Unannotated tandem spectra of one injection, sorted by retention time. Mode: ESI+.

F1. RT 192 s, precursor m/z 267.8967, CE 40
ions = [(136.0615, 999)]

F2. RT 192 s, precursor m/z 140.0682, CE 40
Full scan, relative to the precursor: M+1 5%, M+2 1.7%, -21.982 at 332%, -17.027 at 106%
ions = [(50.7748, 265), (53.3297, 249), (62.3784, 312), (62.3817, 340), (80.9455, 398), (119.2212, 391), (125.0237, 999)]

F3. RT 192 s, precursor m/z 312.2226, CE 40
ions = [(72.9375, 326), (84.9606, 285), (176.0665, 307), (179.8781, 281), (181.0506, 334), (191.9967, 218), (215.7834, 261), (215.8206, 803), (215.8307, 862), (215.8674, 336), (220.1949, 293), (281.0834, 352), (300.9562, 430), (312.2220, 999)]

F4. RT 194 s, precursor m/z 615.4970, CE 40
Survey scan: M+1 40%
ions = [(79.9171, 115), (85.0296, 123), (300.9604, 378), (615.4937, 999)]

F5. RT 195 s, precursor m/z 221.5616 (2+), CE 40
ions = [(58.0659, 999), (59.0692, 28), (72.9377, 24), (74.0607, 37), (90.9482, 24), (104.1074, 78), (111.0810, 29), (148.0756, 56), (160.0760, 57), (175.9769, 26), (215.7222, 68)]

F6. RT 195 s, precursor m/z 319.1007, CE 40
ions = [(86.0969, 140), (131.9953, 111), (142.0160, 238), (144.0316, 163), (160.0268, 122), (204.9876, 142), (217.0475, 144), (219.0630, 275), (221.0193, 999), (223.0580, 114), (273.1108, 112), (275.1273, 338), (300.9428, 193), (300.9842, 132)]

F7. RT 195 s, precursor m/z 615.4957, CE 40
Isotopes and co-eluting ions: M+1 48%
ions = [(62.3585, 225), (64.3505, 139), (76.1519, 161), (218.9611, 901), (300.9704, 242), (348.5791, 153), (615.4961, 999)]

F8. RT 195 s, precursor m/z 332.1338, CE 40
ions = [(55.9351, 197), (108.0813, 485), (122.0713, 371), (136.0622, 196), (152.0707, 378), (211.0701, 238), (223.0716, 280), (300.9536, 210), (314.0855, 253), (315.1117, 213), (332.1356, 999)]

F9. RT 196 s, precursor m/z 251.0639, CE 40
ions = [(84.9600, 25), (117.0544, 28), (135.0166, 51), (136.0618, 999), (162.0779, 26), (167.0855, 23), (208.8837, 75), (208.9588, 26), (215.9321, 46), (215.9586, 43), (220.8834, 24), (223.0764, 23), (236.8787, 33), (251.0668, 53)]

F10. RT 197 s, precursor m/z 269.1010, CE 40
ions = [(110.0716, 48), (136.0618, 999), (137.0665, 816), (255.8818, 12)]

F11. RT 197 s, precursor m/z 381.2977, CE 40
ions = [(71.9923, 178), (72.9022, 188), (86.0969, 204), (214.7820, 211), (214.8232, 984), (214.8640, 295), (231.7595, 213), (300.9745, 377), (308.8040, 216), (381.2999, 999)]

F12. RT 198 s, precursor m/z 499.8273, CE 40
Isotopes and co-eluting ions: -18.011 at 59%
ions = [(216.9890, 878), (217.0156, 999), (300.9566, 470), (485.8109, 285), (490.0571, 269)]

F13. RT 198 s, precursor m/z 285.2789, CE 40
ions = [(55.9351, 223), (57.0705, 181), (82.9951, 129), (122.9078, 109), (124.0394, 572), (152.0572, 272), (153.0580, 168), (198.8547, 217), (208.8840, 146), (226.8938, 238), (242.0577, 999), (270.0537, 643), (270.8387, 266), (285.2749, 178)]

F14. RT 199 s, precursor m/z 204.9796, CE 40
ions = [(58.0659, 999), (108.0811, 29), (146.0600, 26), (159.0811, 22), (190.9971, 40)]

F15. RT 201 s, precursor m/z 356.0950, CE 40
ions = [(85.0619, 62), (213.9825, 61), (214.0042, 999), (300.9482, 159), (300.9902, 92), (356.0968, 369)]

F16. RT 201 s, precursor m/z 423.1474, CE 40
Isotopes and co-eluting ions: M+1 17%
ions = [(208.0959, 50), (216.7857, 98), (216.8111, 379), (300.9469, 71), (423.1477, 999)]

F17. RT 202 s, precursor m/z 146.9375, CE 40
ions = [(62.3699, 999), (67.1098, 394), (90.9479, 890), (143.3883, 425)]

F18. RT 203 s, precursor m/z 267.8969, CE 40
ions = [(136.0615, 999)]

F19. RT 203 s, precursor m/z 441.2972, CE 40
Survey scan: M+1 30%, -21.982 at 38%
ions = [(68.9627, 146), (107.8706, 151), (300.9617, 998), (441.2957, 999)]

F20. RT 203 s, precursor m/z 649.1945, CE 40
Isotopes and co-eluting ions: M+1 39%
ions = [(81.8933, 95), (84.9191, 99), (143.1908, 106), (166.0643, 112), (216.2022, 999), (223.9375, 100), (300.9580, 290), (649.1951, 229)]

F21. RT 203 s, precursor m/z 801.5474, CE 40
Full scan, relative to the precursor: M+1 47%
ions = [(61.9653, 169), (176.8352, 187), (194.0121, 163), (241.3036, 191), (300.9618, 999), (801.5557, 420)]

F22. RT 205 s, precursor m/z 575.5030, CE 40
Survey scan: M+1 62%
ions = [(57.0707, 324), (60.9443, 212), (67.0549, 408), (81.0704, 319), (95.0860, 270), (300.9562, 490), (477.6701, 275), (575.4996, 999)]

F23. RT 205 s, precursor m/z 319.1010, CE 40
ions = [(86.0969, 184), (131.0001, 108), (142.0162, 264), (144.0320, 158), (158.0111, 159), (160.0268, 157), (178.9721, 115), (188.0220, 159), (204.9885, 171), (217.0479, 137), (219.0642, 260), (221.0196, 999), (223.0585, 130), (275.1271, 387)]

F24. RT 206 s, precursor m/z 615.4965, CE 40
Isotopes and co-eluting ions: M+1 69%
ions = [(144.0507, 124), (179.2307, 109), (193.1923, 145), (217.2601, 999), (300.9422, 150), (300.9782, 264), (615.4940, 892)]

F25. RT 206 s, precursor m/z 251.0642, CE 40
ions = [(72.9377, 33), (88.0761, 24), (117.0547, 34), (135.0168, 69), (136.0618, 999), (162.0780, 42), (192.0638, 22), (208.8838, 57), (208.9603, 25), (216.8372, 23), (216.8633, 43), (220.8832, 22), (236.8788, 31), (251.0657, 74)]

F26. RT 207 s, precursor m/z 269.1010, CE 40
ions = [(136.0617, 999), (137.0665, 800), (216.1520, 19)]

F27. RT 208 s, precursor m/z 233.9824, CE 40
ions = [(55.9351, 123), (72.9378, 83), (131.0003, 782), (142.0168, 75), (143.9952, 174), (149.0111, 92), (155.9960, 88), (158.0115, 114), (159.9904, 145), (164.9568, 274), (177.9563, 135), (186.0067, 161), (188.0219, 999), (206.0322, 284)]

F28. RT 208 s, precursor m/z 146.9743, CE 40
ions = [(53.9398, 976), (62.3675, 999), (91.4039, 842), (118.9433, 988)]

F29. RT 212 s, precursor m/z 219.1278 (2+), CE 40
ions = [(72.0814, 999), (74.0605, 161), (90.9481, 126), (118.9427, 158), (130.9790, 182), (136.9531, 150), (148.0755, 377), (158.9742, 156), (159.0948, 258), (159.9752, 222), (160.0781, 422), (176.9837, 180), (177.9565, 134), (191.1184, 128)]

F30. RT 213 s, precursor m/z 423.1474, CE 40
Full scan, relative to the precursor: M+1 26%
ions = [(63.0107, 24), (208.8833, 29), (261.0965, 35), (262.2455, 29), (300.9402, 59), (300.9831, 107), (423.1474, 999)]

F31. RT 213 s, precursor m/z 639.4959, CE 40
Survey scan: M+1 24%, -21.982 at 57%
ions = [(197.9158, 156), (216.8389, 803), (216.8656, 628), (300.9629, 423), (304.1233, 189), (639.4962, 999)]

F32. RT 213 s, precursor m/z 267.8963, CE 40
ions = [(136.0616, 999)]

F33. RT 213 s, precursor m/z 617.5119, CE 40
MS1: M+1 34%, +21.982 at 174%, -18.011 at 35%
ions = [(69.0702, 297), (81.0706, 330), (246.0168, 322), (300.9373, 420), (300.9770, 828), (306.2847, 270), (369.1827, 260), (617.5103, 999)]

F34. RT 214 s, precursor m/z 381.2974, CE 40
ions = [(52.9429, 183), (214.7825, 296), (214.8256, 830), (214.8627, 396), (221.7546, 217), (266.9364, 186), (278.0604, 168), (300.9738, 427), (381.2986, 999)]

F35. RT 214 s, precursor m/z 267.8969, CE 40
ions = [(136.0616, 999)]

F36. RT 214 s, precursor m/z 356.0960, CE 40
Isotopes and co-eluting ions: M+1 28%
ions = [(126.0137, 83), (168.8151, 90), (215.1169, 154), (215.1571, 360), (300.9688, 167), (314.8547, 88), (356.0959, 999)]

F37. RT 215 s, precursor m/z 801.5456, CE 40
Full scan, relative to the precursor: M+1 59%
ions = [(86.8679, 157), (158.0328, 175), (182.1867, 170), (297.9492, 175), (300.9547, 999), (628.5422, 170), (709.8602, 233), (709.9818, 230), (801.5462, 420)]

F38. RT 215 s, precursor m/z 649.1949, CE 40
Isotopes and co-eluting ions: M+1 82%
ions = [(300.9576, 906), (328.7693, 310), (646.9318, 385), (649.1949, 999)]

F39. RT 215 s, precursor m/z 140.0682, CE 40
ions = [(76.9244, 415), (90.0585, 373), (125.0232, 999), (136.9844, 445)]

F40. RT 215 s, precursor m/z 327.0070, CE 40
ions = [(71.9299, 129), (86.0969, 233), (97.1287, 99), (99.9406, 114), (137.0594, 104), (181.0505, 113), (189.0588, 123), (216.9066, 999), (256.8869, 114), (300.9445, 234)]

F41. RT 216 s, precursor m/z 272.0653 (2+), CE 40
ions = [(183.9134, 408), (188.8970, 343), (191.0383, 778), (202.9131, 460), (203.8843, 629), (213.9237, 521), (216.8918, 625), (221.5833, 391), (230.9075, 466), (253.8816, 500), (257.8778, 460), (258.9022, 532), (259.8731, 469), (272.0659, 999)]

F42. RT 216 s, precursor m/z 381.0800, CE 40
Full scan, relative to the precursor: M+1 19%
ions = [(158.9911, 114), (194.1123, 120), (217.2519, 513), (300.9657, 275), (381.0784, 999)]

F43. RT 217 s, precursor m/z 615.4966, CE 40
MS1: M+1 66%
ions = [(144.8326, 166), (300.8989, 206), (300.9640, 399), (615.4982, 999)]

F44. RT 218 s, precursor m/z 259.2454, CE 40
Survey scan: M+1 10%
ions = [(55.9352, 285), (59.0319, 770), (72.9379, 263), (73.0474, 529), (75.0268, 417), (77.0423, 436), (91.0581, 670), (93.0371, 484), (105.0733, 272), (183.9127, 531), (201.9245, 246), (202.9122, 572), (227.9390, 386), (245.2299, 999)]

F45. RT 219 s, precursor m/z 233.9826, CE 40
ions = [(55.9351, 119), (117.9797, 112), (131.0002, 674), (143.9953, 428), (155.9951, 187), (158.0110, 148), (159.9908, 125), (164.9565, 186), (177.9557, 148), (186.0059, 284), (188.0216, 999), (204.0172, 138), (206.0329, 180), (216.1346, 239)]

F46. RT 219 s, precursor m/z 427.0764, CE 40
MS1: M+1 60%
ions = [(98.9760, 724), (136.0620, 999), (201.0084, 508), (261.0291, 674), (300.9640, 691), (321.0495, 534), (342.2533, 375), (423.2508, 344), (427.0772, 763)]

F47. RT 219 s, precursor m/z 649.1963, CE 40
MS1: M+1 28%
ions = [(68.0539, 250), (300.9525, 719), (300.9907, 264), (649.1943, 999)]

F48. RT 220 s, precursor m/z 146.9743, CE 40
ions = [(57.4673, 365), (58.1925, 365), (68.6960, 354), (72.9378, 540), (90.9480, 999), (101.8196, 368), (104.2399, 373)]

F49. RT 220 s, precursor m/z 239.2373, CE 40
ions = [(55.9351, 990), (57.0708, 375), (58.0657, 391), (67.0550, 425), (84.9603, 591), (95.0859, 655), (109.1017, 620), (136.0758, 560), (181.9177, 999), (199.9280, 488), (210.8834, 493), (220.9052, 394), (224.9281, 906), (226.9235, 364)]

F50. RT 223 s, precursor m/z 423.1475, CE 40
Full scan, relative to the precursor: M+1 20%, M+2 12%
ions = [(59.8979, 20), (221.0368, 94), (261.0943, 36), (300.9575, 37), (376.9977, 22), (423.1470, 999)]

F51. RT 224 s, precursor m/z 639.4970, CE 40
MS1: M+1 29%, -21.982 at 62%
ions = [(135.0639, 98), (176.0094, 107), (216.2757, 999), (251.9034, 107), (300.9648, 288), (309.3055, 102), (325.1705, 108), (325.2145, 104), (639.4974, 734)]

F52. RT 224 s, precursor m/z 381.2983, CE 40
ions = [(50.9767, 180), (55.9349, 185), (90.9712, 191), (300.9523, 346), (381.2992, 999)]

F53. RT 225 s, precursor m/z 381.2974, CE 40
ions = [(62.4620, 347), (62.4652, 300), (88.7421, 216), (166.2364, 207), (202.6649, 215), (300.9497, 999), (381.2974, 887)]

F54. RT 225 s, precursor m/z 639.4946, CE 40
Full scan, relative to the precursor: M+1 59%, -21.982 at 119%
ions = [(97.1019, 150), (167.8219, 162), (300.9767, 456), (387.3145, 160), (639.4949, 999)]

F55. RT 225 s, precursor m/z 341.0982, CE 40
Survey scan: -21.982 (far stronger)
ions = [(57.0709, 147), (87.0943, 135), (102.0714, 125), (108.9350, 125), (129.1063, 126), (130.8798, 118), (159.1514, 178), (216.2116, 999), (216.2373, 305), (251.8486, 146), (300.9503, 166), (300.9812, 272), (341.0968, 600)]

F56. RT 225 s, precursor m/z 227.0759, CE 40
ions = [(55.9351, 300), (130.9819, 117), (144.9973, 160), (168.9250, 82), (169.9328, 77), (183.9121, 999), (185.0284, 126), (187.0439, 86), (196.9198, 86), (201.9225, 519), (203.9386, 115), (213.9222, 104), (217.0056, 105), (219.9333, 129)]

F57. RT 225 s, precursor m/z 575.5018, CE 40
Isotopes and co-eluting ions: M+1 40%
ions = [(56.9684, 197), (67.0550, 268), (81.0707, 333), (95.0859, 275), (152.1493, 216), (184.8772, 206), (300.9570, 639), (575.5040, 999)]

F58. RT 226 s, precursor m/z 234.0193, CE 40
ions = [(117.9797, 175), (119.9954, 120), (131.0003, 712), (143.9957, 455), (155.9953, 209), (158.0114, 182), (159.9904, 115), (164.9569, 132), (177.9554, 175), (186.0065, 328), (188.0217, 999), (204.0169, 153), (206.0328, 175), (216.8491, 232)]

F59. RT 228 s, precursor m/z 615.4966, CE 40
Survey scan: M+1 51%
ions = [(52.0189, 107), (53.9331, 108), (217.2699, 999), (300.9625, 302), (524.4379, 125), (615.4935, 995)]

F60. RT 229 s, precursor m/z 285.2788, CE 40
ions = [(55.9352, 184), (57.0704, 210), (152.0567, 999), (153.0408, 181), (153.0595, 892), (180.8885, 173), (183.9131, 196), (198.8544, 218), (208.8831, 323), (226.8941, 435), (242.0574, 861), (270.0527, 508), (270.8393, 371), (285.2755, 186)]

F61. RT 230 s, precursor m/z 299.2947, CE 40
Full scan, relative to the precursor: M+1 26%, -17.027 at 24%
ions = [(55.0552, 155), (55.9354, 137), (57.0708, 311), (67.0550, 147), (69.0707, 160), (81.0346, 133), (85.1018, 128), (95.0863, 134), (124.0757, 127), (181.0505, 252), (182.0553, 130), (208.8841, 136), (258.9043, 172), (299.2957, 999)]

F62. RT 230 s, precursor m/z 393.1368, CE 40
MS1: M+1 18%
ions = [(86.0970, 177), (107.9610, 60), (130.9050, 62), (174.9001, 80), (300.9727, 177), (393.1378, 999)]

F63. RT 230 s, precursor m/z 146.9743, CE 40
ions = [(51.7279, 503), (62.3636, 717), (68.3804, 504), (69.8315, 696), (84.8717, 559), (90.9482, 999)]

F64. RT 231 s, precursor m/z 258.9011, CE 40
ions = [(59.0319, 544), (61.0111, 238), (73.0473, 320), (75.0269, 473), (77.0422, 336), (91.0581, 442), (93.0368, 361), (202.9121, 480), (208.8839, 208), (218.8690, 174), (220.8847, 176), (220.9238, 157), (245.2299, 999), (258.9034, 613)]

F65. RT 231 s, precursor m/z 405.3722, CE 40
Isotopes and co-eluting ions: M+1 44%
ions = [(57.0705, 365), (71.0860, 208), (104.0992, 178), (189.2189, 179), (293.7115, 196), (300.9588, 268), (302.1414, 164), (405.3763, 999)]

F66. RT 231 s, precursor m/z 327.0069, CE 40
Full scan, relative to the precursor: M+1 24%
ions = [(71.9302, 147), (86.0969, 354), (88.9062, 115), (101.9634, 100), (112.0813, 106), (174.7969, 101), (181.0493, 114), (196.9207, 110), (216.2725, 999), (237.0138, 139), (269.8606, 95), (300.9379, 98), (300.9744, 201)]

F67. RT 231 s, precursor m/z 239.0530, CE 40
ions = [(55.9350, 328), (57.0707, 381), (84.9602, 718), (86.0964, 321), (95.0856, 485), (134.9293, 315), (136.0753, 928), (181.9180, 536), (192.8744, 371), (210.8843, 823), (214.9295, 375), (220.9055, 353), (224.9271, 999), (239.0534, 317)]

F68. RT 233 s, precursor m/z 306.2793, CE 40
ions = [(55.0549, 28), (55.9353, 22), (67.0548, 30), (69.0706, 29), (84.0450, 25), (98.0605, 45), (174.0388, 999), (175.0419, 31), (219.8709, 27), (263.9065, 25), (273.8883, 41), (291.8972, 30), (300.9590, 36), (306.2795, 743)]

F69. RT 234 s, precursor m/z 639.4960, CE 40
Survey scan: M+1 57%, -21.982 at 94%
ions = [(216.8347, 626), (216.8615, 999), (300.9672, 420), (639.4953, 967)]

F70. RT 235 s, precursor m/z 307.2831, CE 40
ions = [(76.0222, 331), (130.0498, 240), (174.0395, 443), (175.0421, 335), (179.0495, 292), (206.8886, 196), (208.8855, 156), (211.1992, 147), (215.8788, 158), (215.9199, 410), (215.9564, 175), (216.8758, 155), (300.9526, 161), (307.2846, 999)]

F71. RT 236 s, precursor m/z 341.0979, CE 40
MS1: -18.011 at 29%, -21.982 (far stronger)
ions = [(57.0704, 286), (113.0572, 230), (209.9666, 354), (251.8463, 294), (297.1115, 404), (300.9819, 529), (341.0991, 999)]

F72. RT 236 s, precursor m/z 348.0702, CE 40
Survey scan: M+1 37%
ions = [(62.3768, 124), (125.4804, 73), (136.0618, 999), (197.4746, 79), (216.4355, 550), (216.4616, 184), (300.9550, 148), (348.0679, 107)]

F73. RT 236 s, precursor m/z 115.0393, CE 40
ions = [(51.9314, 831), (56.9432, 727), (72.9377, 999), (105.0038, 794), (110.0647, 679)]

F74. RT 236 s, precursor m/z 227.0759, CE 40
ions = [(55.9352, 339), (130.9821, 116), (144.9976, 137), (168.9254, 84), (169.9324, 74), (183.9124, 999), (185.0283, 114), (187.0446, 77), (201.9229, 539), (203.9389, 74), (209.9292, 83), (213.9221, 113), (216.2641, 115), (219.9332, 136)]

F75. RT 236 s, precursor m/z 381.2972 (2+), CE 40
ions = [(70.8731, 140), (85.8148, 149), (98.7651, 159), (140.7509, 162), (206.7405, 162), (217.4493, 746), (217.4765, 541), (300.9649, 376), (326.8060, 164), (381.2982, 999), (692.0483, 170)]

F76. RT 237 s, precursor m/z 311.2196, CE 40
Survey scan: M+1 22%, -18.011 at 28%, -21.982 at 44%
ions = [(86.0974, 31), (93.9617, 33), (100.1229, 33), (167.1598, 44), (167.1767, 41), (300.9482, 46), (300.9801, 56), (311.2191, 999)]

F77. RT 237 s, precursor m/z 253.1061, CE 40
ions = [(55.9352, 74), (72.9377, 21), (100.0475, 24), (117.0546, 42), (118.0580, 41), (136.0617, 999), (137.0666, 829), (180.8885, 53), (183.9129, 44), (197.8909, 45), (208.8828, 24), (213.9225, 64), (222.8825, 26), (238.8779, 29)]

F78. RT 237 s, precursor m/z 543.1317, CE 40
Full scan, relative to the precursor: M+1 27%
ions = [(114.8477, 356), (215.7915, 288), (229.9541, 275), (300.9479, 495), (300.9819, 483), (367.8388, 384), (543.1302, 999)]

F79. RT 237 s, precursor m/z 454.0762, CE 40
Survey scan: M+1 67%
ions = [(53.0307, 136), (55.9007, 124), (55.9350, 158), (113.0907, 154), (124.0335, 136), (214.0582, 225), (214.1006, 999), (214.1406, 262), (214.1746, 185), (214.2124, 172), (300.9523, 301), (314.0572, 151)]

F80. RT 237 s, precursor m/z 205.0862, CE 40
ions = [(58.0658, 999), (108.0810, 30), (146.0598, 32), (159.0805, 22), (177.9570, 26), (190.9962, 50), (191.9722, 31)]

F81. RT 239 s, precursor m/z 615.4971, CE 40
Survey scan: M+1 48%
ions = [(59.9656, 137), (66.0690, 136), (217.7858, 735), (217.8125, 374), (300.9489, 169), (300.9788, 170), (494.7167, 143), (615.4948, 999)]

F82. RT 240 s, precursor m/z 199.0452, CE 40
ions = [(53.0393, 28), (74.0971, 44), (77.0391, 19), (95.0495, 190), (121.0287, 20), (123.0442, 145), (125.0234, 80), (140.0465, 999), (155.0702, 266), (159.0132, 64), (167.0340, 30), (168.9744, 23), (181.0496, 60), (184.9695, 37)]

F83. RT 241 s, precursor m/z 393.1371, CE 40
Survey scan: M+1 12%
ions = [(67.0098, 31), (74.9715, 28), (75.9441, 31), (114.0387, 34), (135.8190, 33), (208.8837, 43), (300.9744, 54), (320.8287, 78), (393.1361, 999)]

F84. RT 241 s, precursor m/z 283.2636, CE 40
ions = [(57.0705, 15), (69.0705, 13), (83.0858, 16), (84.9604, 10), (110.0350, 13), (135.0303, 32), (152.0567, 999), (153.0405, 23), (208.8839, 16), (216.0789, 49), (255.8807, 12)]

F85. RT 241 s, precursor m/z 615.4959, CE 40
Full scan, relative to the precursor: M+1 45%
ions = [(92.0561, 62), (100.8837, 61), (214.2170, 999), (300.9387, 108), (300.9790, 149), (615.4984, 519)]

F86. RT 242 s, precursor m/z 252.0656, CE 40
ions = [(73.0290, 11), (99.0445, 13), (117.0548, 31), (136.0616, 999), (137.0665, 13), (214.9265, 11)]

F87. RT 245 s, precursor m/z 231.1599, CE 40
ions = [(55.9351, 228), (70.0658, 104), (144.0918, 125), (158.9748, 117), (168.9251, 77), (183.9124, 569), (188.9257, 104), (199.9444, 82), (201.9225, 218), (203.9390, 108), (213.9229, 404), (217.9542, 185), (217.9883, 132), (231.1603, 999)]

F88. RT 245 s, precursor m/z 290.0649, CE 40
ions = [(55.9354, 99), (72.9378, 86), (84.9601, 79), (159.0277, 999), (174.0389, 909), (208.8843, 221), (216.2225, 158), (216.2642, 180), (218.8691, 334), (276.8752, 147)]

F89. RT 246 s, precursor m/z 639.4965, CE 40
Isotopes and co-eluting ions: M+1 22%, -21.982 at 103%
ions = [(50.9249, 61), (79.9854, 53), (214.2165, 999), (300.9649, 247), (343.8544, 60), (534.0006, 70), (639.4974, 393)]

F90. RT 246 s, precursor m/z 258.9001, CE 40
ions = [(59.0318, 523), (72.9379, 189), (73.0476, 384), (75.0267, 300), (77.0423, 466), (91.0577, 496), (93.0370, 349), (105.0735, 260), (119.0890, 200), (202.9116, 655), (213.7664, 612), (213.7927, 918), (245.2295, 999), (258.9019, 630)]

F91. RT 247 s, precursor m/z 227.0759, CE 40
ions = [(55.9352, 295), (130.9818, 119), (144.9974, 120), (168.9250, 82), (169.9321, 66), (183.9123, 999), (185.0293, 119), (185.9274, 64), (196.9198, 65), (201.9229, 496), (203.9385, 109), (209.9274, 60), (213.9226, 108), (219.9337, 131)]

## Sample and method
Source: Triticum aestivum
Instrument: Thermo Q Exactive HF-X Orbitrap
Material: grain
Method: positive polarity, C18
Extract: 80% methanol
Strain: Zhengmai 7698
Run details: cultivar: ZM7698; chromatography: Reversed phase; Thermo Hypersil GOLD C18 (100 x 2.1mm, 1.9um)
Study: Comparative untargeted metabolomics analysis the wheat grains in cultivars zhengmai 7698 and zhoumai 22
